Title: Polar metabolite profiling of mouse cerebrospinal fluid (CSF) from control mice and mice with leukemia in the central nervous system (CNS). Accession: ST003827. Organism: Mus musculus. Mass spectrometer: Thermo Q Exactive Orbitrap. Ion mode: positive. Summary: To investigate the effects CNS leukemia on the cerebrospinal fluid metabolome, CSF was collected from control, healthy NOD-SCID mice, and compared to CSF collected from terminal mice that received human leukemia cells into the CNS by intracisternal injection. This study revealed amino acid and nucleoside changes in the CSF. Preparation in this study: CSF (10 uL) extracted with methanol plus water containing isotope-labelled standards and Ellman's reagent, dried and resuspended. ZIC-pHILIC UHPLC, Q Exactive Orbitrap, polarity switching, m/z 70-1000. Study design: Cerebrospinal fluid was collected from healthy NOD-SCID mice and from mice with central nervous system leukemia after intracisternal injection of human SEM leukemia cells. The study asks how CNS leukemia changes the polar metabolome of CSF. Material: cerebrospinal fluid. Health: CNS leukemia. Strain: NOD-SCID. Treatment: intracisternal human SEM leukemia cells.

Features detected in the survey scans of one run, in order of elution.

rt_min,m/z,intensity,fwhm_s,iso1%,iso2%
8.84,157.073,6.8e5,14,-,-
8.84,234.060,5.5e5,35,-,-
8.84,552.058,4.6e5,8,-,-
8.86,115.050,2.4e6,13,-,-
8.86,218.113,2.2e6,29,-,-
8.86,87.079,1.6e6,10,-,-
8.86,113.034,1.1e6,8,-,-
8.86,72.055,1.1e6,14,-,-
8.86,95.060,9.3e5,75,-,-
8.86,287.043,5.6e5,6,-,-
8.86,202.180,3.8e5,13,-,-
8.89,135.095,2.0e6,13,-,-
8.89,343.163,1.7e6,11,-,-
8.89,164.091,1.6e6,17,-,-
8.89,263.145,1.5e6,10,-,-
8.89,87.055,1.4e6,11,-,-
8.89,707.073,1.3e6,13,-,-
8.89,239.095,1.2e6,30,-,-
8.89,182.044,9.5e5,19,-,-
8.89,236.123,7.1e5,10,-,-
8.89,192.065,6.6e5,49,-,-
8.89,424.144,5.0e5,30,-,-
8.89,359.059,4.9e5,16,-,-
8.89,237.079,4.6e5,11,-,-
8.92,209.092,1.1e6,44,-,-
8.92,343.112,4.0e5,17,-,-
8.94,131.082,7.4e5,22,-,-
8.94,255.058,6.7e5,8,-,-
8.94,312.118,4.3e5,6,-,-
8.97,158.081,7.5e5,46,-,-
8.97,387.090,7.2e5,30,-,-
8.97,213.048,6.8e5,8,-,-
8.97,328.103,6.3e5,14,-,-
8.97,233.091,3.9e5,49,-,-
8.97,151.050,3.9e5,6,-,-
9.00,538.057,1.3e6,16,-,-
9.00,319.063,9.0e5,13,-,-
9.00,165.065,8.2e5,48,-,-
9.00,357.118,8.1e5,10,-,-
9.00,355.071,8.1e5,13,-,-
9.00,372.092,6.7e5,19,-,-
9.00,438.123,6.3e5,19,-,-
9.00,274.055,5.5e5,21,-,-
9.00,432.112,4.8e5,10,-,-
9.00,420.112,4.4e5,8,-,-
9.00,180.065,3.2e5,21,-,-
9.02,430.108,2.0e6,16,-,-
9.02,345.055,1.4e6,13,-,-
9.02,362.107,1.4e6,43,-,-
9.02,251.123,1.3e6,24,-,-
9.02,118.050,1.2e6,22,-,-
9.02,363.069,9.4e5,11,-,-
9.02,189.037,8.5e5,10,-,-
9.02,136.060,6.9e5,8,-,-
9.02,188.103,6.1e5,11,-,-
9.02,193.082,5.8e5,17,-,-
9.02,289.054,5.2e5,16,-,-
9.02,391.134,4.0e5,8,-,-
9.02,364.134,3.6e5,11,-,-
9.02,263.095,3.3e5,10,-,-
9.05,261.057,2.1e6,14,-,-
9.05,372.129,2.0e6,14,-,-
9.05,350.107,1.8e6,40,-,-
9.05,200.055,1.6e6,13,-,-
9.05,377.085,1.6e6,13,-,-
9.05,308.097,1.6e6,68,-,-
9.05,205.081,1.4e6,24,-,-
9.05,227.066,1.3e6,10,-,-
9.05,229.129,1.3e6,11,-,-
9.05,258.060,1.2e6,11,-,-
9.05,230.095,1.1e6,24,-,-
9.05,294.100,1.1e6,43,-,-
9.05,223.092,1.0e6,11,-,-
9.05,265.085,9.9e5,8,-,-
9.05,365.118,9.8e5,24,-,-
9.05,345.091,9.8e5,13,-,-
9.05,440.139,9.5e5,17,-,-
9.05,321.128,9.1e5,71,-,-
9.05,226.092,8.7e5,11,-,-
9.05,376.087,8.1e5,8,-,-
9.05,323.107,7.9e5,32,-,-
9.05,186.087,7.8e5,11,-,-
9.05,286.053,6.6e5,6,-,-
9.05,267.118,6.5e5,35,-,-
9.05,124.039,6.5e5,46,-,-
9.05,309.128,6.3e5,17,-,-
9.05,282.081,5.9e5,19,-,-
9.05,463.105,5.8e5,14,-,-
9.05,371.133,5.5e5,13,-,-
9.05,295.112,5.1e5,13,-,-
9.05,307.113,4.9e5,10,-,-
9.05,386.118,4.8e5,6,-,-
9.05,376.123,4.8e5,14,-,-
9.05,458.149,4.7e5,36,-,-
9.05,136.087,4.3e5,16,-,-
9.05,193.090,4.3e5,10,-,-
9.05,228.086,4.2e5,43,-,-
9.05,100.039,4.1e5,41,-,-
9.05,393.059,4.0e5,8,-,-
9.05,389.118,3.8e5,8,-,-
9.05,90.091,3.7e5,483,-,-
9.05,375.102,3.6e5,17,-,-
9.05,348.128,3.2e5,16,-,-
9.05,290.097,3.2e5,10,-,-
9.08,378.102,1.3e6,13,-,-
9.08,128.070,1.1e6,49,-,-
9.08,390.102,7.7e5,41,-,-
9.08,119.045,7.4e5,17,-,-
9.08,315.069,6.8e5,13,-,-
9.08,323.094,5.7e5,16,-,-
9.08,284.097,4.9e5,8,-,-
9.08,459.073,3.9e5,8,-,-
9.08,140.070,2.6e5,19,-,-
9.10,304.149,2.4e6,13,-,-
9.10,247.128,2.3e6,10,-,-
9.10,259.092,1.8e6,13,-,-
9.10,255.097,1.4e6,30,-,-
9.10,177.087,1.2e6,19,-,-
9.10,275.075,8.9e5,24,-,-
9.10,410.128,7.5e5,14,-,-
9.10,293.086,7.5e5,22,-,-
9.10,391.100,7.3e5,13,-,-
9.10,318.117,4.9e5,13,-,-
9.10,235.100,4.1e5,14,-,-
9.10,170.092,3.7e5,24,-,-
9.10,130.069,3.5e5,22,-,-
9.10,143.034,3.4e5,13,-,-
9.10,216.097,3.0e5,8,-,-
9.10,287.123,2.9e5,46,-,-
9.13,189.123,2.4e6,16,-,-
9.13,130.044,1.6e6,8,-,-
9.13,330.081,1.4e6,29,-,-
9.13,257.065,1.2e6,13,-,-
9.13,386.145,9.6e5,29,-,-
9.13,367.149,7.7e5,19,-,-
9.13,156.085,7.4e5,60,-,-
9.13,130.041,5.2e5,17,-,-
9.13,361.123,4.8e5,16,-,-
9.15,111.044,2.1e6,33,-,-
9.15,284.075,1.9e6,16,14,-
9.15,329.133,7.2e5,17,-,-
9.15,108.044,6.9e5,64,-,-
9.15,146.092,6.5e5,11,-,-
9.15,266.065,5.3e5,14,-,-
9.15,165.051,5.1e5,11,-,-
9.15,208.107,3.5e5,11,-,-
9.15,351.091,3.0e5,6,-,-
9.18,147.081,2.4e6,16,-,-
9.18,229.118,2.1e6,17,-,-
9.18,130.054,2.0e6,17,-,-
9.18,345.077,1.5e6,24,-,-
9.18,110.060,7.0e5,38,-,-
9.18,430.144,5.3e5,8,-,-
9.18,127.086,4.8e5,46,-,-
9.18,358.072,3.1e5,19,-,-
9.18,132.102,2.9e5,33,-,-
9.21,147.084,1.3e6,17,-,-
9.21,130.056,1.0e6,19,-,-
9.21,147.067,1.0e6,17,-,-
9.21,130.058,7.5e5,16,-,-
9.21,147.092,5.6e5,11,-,-
9.21,130.063,5.1e5,11,-,-
9.21,80.049,4.2e5,25,-,-
9.21,216.105,2.8e5,17,-,-
9.23,147.125,1.1e6,14,-,-
9.23,225.123,8.0e5,13,-,-
9.23,130.011,6.8e5,19,-,-
9.23,83.049,3.7e5,21,-,-
9.23,151.047,2.6e5,8,-,-
9.26,377.070,1.7e6,22,26,-
9.26,348.069,1.7e6,14,-,-
9.26,131.047,1.6e6,17,-,-
9.26,169.058,1.4e6,14,-,-
9.26,147.123,1.3e6,14,-,-
9.26,107.060,1.2e6,43,-,-
9.26,177.123,6.4e5,11,-,-
9.26,230.113,6.2e5,49,-,-
9.26,267.090,4.7e5,22,-,-
9.26,170.057,3.7e5,11,-,-
9.26,85.052,3.1e5,10,-,-
9.26,116.034,3.0e5,22,-,-
9.29,236.076,2.4e6,14,13,-
9.29,130.010,1.2e6,17,-,-
9.29,161.128,7.7e5,11,-,-
9.29,102.074,4.7e5,16,-,-
9.29,211.107,4.6e5,54,-,-
9.29,130.059,4.6e5,10,-,-
9.29,293.145,3.1e5,10,-,-
9.29,231.076,3.0e5,8,-,-
9.29,186.123,2.7e5,27,-,-
9.29,176.082,2.4e5,11,-,-
9.31,190.118,2.5e6,14,-,-
9.31,304.113,1.2e6,14,-,-
9.31,201.050,1.1e6,13,-,-
9.31,251.102,9.0e5,41,-,-
9.31,100.087,5.9e5,37,-,-
9.31,148.096,4.4e5,138,-,-
9.31,183.040,4.1e5,11,-,-
9.31,126.074,3.9e5,51,-,-
9.31,450.182,3.8e5,10,-,-
9.31,130.033,3.5e5,8,-,-
9.31,209.076,3.3e5,11,-,-
9.31,136.039,2.4e5,10,-,-
9.34,219.061,1.1e6,11,-,-
9.34,191.081,7.3e5,75,-,-
9.34,140.126,4.5e5,409,-,-
9.34,344.075,4.4e5,8,-,-
9.34,106.086,4.2e5,37,-,-
9.34,398.165,3.5e5,33,-,-
9.37,170.044,1.3e6,24,-,-
9.37,167.048,9.0e5,13,-,-
9.37,298.091,5.0e5,24,-,-
9.37,135.055,4.6e5,84,-,-
9.37,170.081,2.9e5,40,-,-
9.39,133.060,1.4e6,11,-,-
9.39,130.090,5.9e5,6,-,-
9.39,117.138,4.6e5,95,-,-
9.39,444.112,3.7e5,18,-,-
9.39,116.126,3.7e5,83,-,-
9.39,177.039,3.5e5,8,-,-
9.39,243.060,3.1e5,11,-,-
9.39,148.004,3.0e5,6,-,-
9.39,312.128,2.7e5,48,-,-
9.39,157.097,2.6e5,27,-,-
9.42,245.065,4.0e5,27,-,-
9.42,152.070,4.0e5,8,-,-
9.42,125.107,3.0e5,11,-,-
9.42,288.118,2.8e5,13,-,-
9.45,176.103,2.5e6,16,-,-
9.45,363.091,2.1e6,24,17,-
9.45,189.087,9.4e5,27,-,-
9.45,270.096,5.5e5,35,-,-
9.45,281.061,3.2e5,8,-,-
9.45,251.123,2.8e5,22,-,-
9.45,122.060,2.7e5,38,-,-
9.47,127.039,1.0e6,27,-,-
9.47,109.076,4.3e5,75,-,-
9.47,219.133,4.0e5,13,-,-
9.47,408.149,4.0e5,24,-,-
9.47,319.149,3.7e5,11,-,-
9.47,185.184,2.9e5,22,-,-
9.50,96.044,1.7e6,14,-,-
9.50,191.102,1.2e6,24,-,-
9.50,187.071,7.1e5,32,-,-
9.50,237.107,6.6e5,29,-,-
9.50,246.108,5.2e5,37,-,-
9.50,140.070,4.4e5,19,-,-
9.50,124.063,3.9e5,54,-,-
9.50,442.096,3.3e5,11,-,-
9.50,315.118,3.1e5,37,-,-
9.50,74.098,2.5e5,24,-,-
9.50,72.044,2.5e5,14,-,-
9.50,370.171,2.3e5,6,-,-
9.53,245.076,2.4e6,16,11,-
9.53,342.102,9.7e5,21,-,-
9.53,370.144,9.2e5,11,-,-
9.53,291.081,8.5e5,19,-,-
9.53,145.049,7.5e5,16,-,-
9.53,223.092,5.5e5,18,-,-
9.53,285.069,5.4e5,14,-,-
9.53,210.087,5.2e5,16,-,-
9.53,98.096,5.1e5,497,-,-
9.53,327.070,4.7e5,24,-,-
9.53,112.112,4.3e5,94,-,-
9.53,204.134,3.8e5,6,-,-
9.53,113.034,2.7e5,8,-,-
9.53,97.028,2.7e5,13,-,-
9.53,140.143,2.5e5,19,-,-
9.55,393.102,1.4e6,35,-,-
9.55,267.097,8.7e5,19,-,-
9.55,248.123,7.0e5,19,-,-
9.55,115.039,6.9e5,18,-,-
9.55,160.108,6.1e5,35,-,-
9.55,247.044,5.1e5,14,-,-
9.55,258.079,4.2e5,37,-,-
9.55,302.049,3.3e5,14,-,-
9.55,152.082,2.7e5,11,-,-
9.55,320.108,2.7e5,11,-,-
9.55,351.139,2.6e5,26,-,-
9.55,206.092,2.4e5,22,-,-
9.58,236.123,1.0e6,14,-,-
9.58,145.060,5.0e5,18,-,-
9.58,205.118,4.6e5,21,-,-
9.58,120.044,3.3e5,10,-,-
9.60,426.159,5.1e5,19,-,-
9.60,197.055,3.6e5,21,-,-
9.60,301.065,3.4e5,11,-,-
9.60,312.071,2.8e5,26,-,-
9.60,370.075,2.3e5,18,-,-
9.63,233.076,2.4e6,25,-,-
9.63,265.102,1.8e6,29,-,-
9.63,316.102,7.7e5,24,-,-
9.63,438.123,7.6e5,21,-,-
9.63,188.055,6.1e5,21,-,-
9.63,370.133,5.7e5,43,-,-
9.63,266.122,5.4e5,18,-,-
9.63,398.128,3.9e5,54,-,-
9.63,436.341,3.4e5,54,-,-
9.63,231.060,3.4e5,10,-,-
9.63,306.117,3.1e5,25,-,-
9.63,199.071,3.0e5,43,-,-
9.63,331.065,2.8e5,21,-,-
9.63,117.066,2.6e5,16,-,-
9.63,448.107,2.4e5,16,-,-
9.63,315.069,2.4e5,11,-,-
9.63,463.105,1.9e5,18,-,-
9.66,298.112,2.5e6,27,-,-
9.66,76.039,2.1e6,16,-,-
9.66,399.143,2.0e6,14,23,-
9.66,219.097,1.9e6,18,-,-
9.66,366.102,1.2e6,33,-,-
9.66,342.138,1.1e6,21,-,-
9.66,229.081,9.3e5,18,-,-
9.66,239.066,8.2e5,48,-,-
9.66,403.084,7.5e5,25,-,-
9.66,257.065,5.1e5,14,-,-
9.66,376.123,4.8e5,26,-,-
9.66,263.123,4.7e5,40,-,-
9.66,321.128,4.3e5,62,-,-
9.66,369.053,4.2e5,29,-,-
9.66,88.039,4.2e5,16,-,-
9.66,112.095,3.9e5,384,-,-
9.66,289.102,3.7e5,80,-,-
9.66,428.274,3.5e5,96,-,-
9.66,144.076,3.5e5,24,-,-
9.66,361.123,3.4e5,59,-,-
9.66,338.144,3.2e5,13,-,-
9.66,302.097,3.0e5,16,-,-
9.66,386.118,3.0e5,6,-,-
9.66,283.091,3.0e5,10,-,-
9.66,323.107,2.9e5,30,-,-
9.66,180.065,2.9e5,13,-,-
9.66,112.087,2.8e5,57,-,-
9.66,324.128,2.8e5,18,-,-
9.66,414.123,2.8e5,19,-,-
9.66,424.144,2.8e5,24,-,-
9.66,601.207,2.7e5,10,-,-
9.66,170.092,2.6e5,19,-,-
9.66,299.086,2.4e5,10,-,-
9.66,468.133,2.4e5,24,-,-
9.66,339.070,2.4e5,18,-,-
9.66,311.086,2.3e5,13,-,-
9.68,110.057,1.2e6,14,-,-
9.68,375.090,8.5e5,38,-,-
9.68,209.044,2.8e5,8,-,-
9.68,254.065,2.5e5,35,-,-
9.68,284.096,2.4e5,10,-,-
9.71,150.076,1.2e6,14,-,-
9.71,175.071,8.4e5,16,-,-
9.71,400.086,2.5e5,24,-,-
9.74,377.118,1.2e6,24,-,-
9.74,332.096,6.9e5,24,-,-
9.74,252.072,6.2e5,10,-,-
9.74,433.094,5.8e5,27,-,-
9.74,418.096,5.3e5,30,-,-
9.74,358.123,4.1e5,51,-,-
9.74,176.081,3.3e5,89,-,-
9.74,357.080,3.1e5,51,-,-
9.74,379.133,2.7e5,24,-,-
9.74,339.138,2.6e5,16,-,-
9.74,313.102,2.5e5,18,-,-
9.74,432.112,2.2e5,21,-,-
9.76,280.102,1.5e6,49,-,-
9.76,242.076,1.4e6,14,-,-
9.76,407.081,8.3e5,19,-,-
9.76,216.063,8.2e5,13,-,-
9.76,452.139,7.2e5,22,-,-
9.76,359.107,7.0e5,33,-,-
9.76,267.118,5.2e5,30,-,-
9.76,340.086,4.8e5,24,-,-
9.76,424.107,4.5e5,51,-,-
9.76,346.112,4.3e5,40,-,-
9.76,339.102,3.6e5,33,-,-
9.76,431.383,3.0e5,18,-,-
9.76,376.085,2.9e5,37,-,-
9.79,247.139,3.1e5,11,-,-
9.79,119.081,2.0e5,11,-,-
9.82,320.097,1.2e6,32,-,-
9.82,257.147,3.3e5,10,-,-
9.82,70.065,3.0e5,11,-,-
9.82,294.053,2.6e5,11,-,-
9.84,275.039,1.4e6,13,-,-
9.84,164.091,5.9e5,18,-,-
9.84,276.107,5.1e5,26,-,-
9.84,186.123,2.6e5,19,-,-
9.84,150.064,2.3e5,10,-,-
9.87,304.102,1.5e6,91,-,-
9.87,153.071,5.4e5,13,-,-
9.87,290.050,4.7e5,19,-,-
9.87,200.103,4.6e5,19,-,-
9.87,188.175,4.2e5,35,-,-
9.87,307.112,3.8e5,59,-,-
9.87,107.065,3.8e5,11,-,-
9.87,89.055,3.4e5,10,-,-
9.87,146.092,3.0e5,35,-,-
9.87,177.090,2.7e5,10,-,-
9.87,132.102,2.5e5,6,-,-
9.90,218.065,1.4e6,40,-,-
9.90,249.144,6.5e5,16,-,-
9.90,318.176,2.6e5,8,-,-
